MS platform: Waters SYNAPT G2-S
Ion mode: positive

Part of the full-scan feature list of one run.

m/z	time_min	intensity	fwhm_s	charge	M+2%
432.174	7.39	6.2e2	4	-	-
256.082	7.40	7.6e2	2	-	-
500.017	7.40	5.9e2	4	-	-
465.221	7.40	5.8e2	2	-	-
290.686	7.40	6.0e2	3	-	-
712.017	7.40	1.4e3	5	-	-
716.012	7.41	8.5e2	3	-	-
360.194	7.43	6.4e2	4	-	-
449.217	7.43	6.8e2	3	-	-
245.129	7.44	6.4e2	3	-	-
341.127	7.47	5.6e2	5	-	-
529.266	7.47	7.8e2	5	-	-
609.014	7.47	7.6e2	5	-	-
245.047	7.47	5.9e2	2	-	-
498.021	7.47	6.7e2	2	-	-
513.270	7.47	5.6e2	3	-	-
717.004	7.48	9.0e2	4	-	-
331.689	7.48	9.3e2	1	-	-
493.244	7.48	8.6e2	1	-	-
611.008	7.48	5.8e2	3	-	-
660.020	7.49	1.2e3	2	-	-
709.017	7.49	7.3e2	4	-	-
662.010	7.49	9.9e2	16	-	-
331.692	7.49	7.8e2	3	-	-
1191.999	7.49	7.3e2	3	-	-
223.128	7.50	5.8e2	5	-	-
239.121	7.53	6.2e2	5	-	-
505.009	7.53	6.1e2	10	-	-
1192.010	7.53	6.2e2	4	-	-
489.226	7.54	9.4e2	5	-	-
306.115	7.54	6.8e2	2	-	-
576.288	7.54	5.7e2	5	-	-
195.099	7.54	7.7e2	5	-	-
464.213	7.54	7.1e2	7	-	-
395.018	7.54	6.8e2	10	-	-
514.257	7.54	6.4e2	9	-	-
239.125	7.54	6.0e2	8	-	-
227.122	7.54	5.9e2	8	-	-
712.012	7.54	1.2e3	13	-	-
493.239	7.54	7.4e2	2	-	-
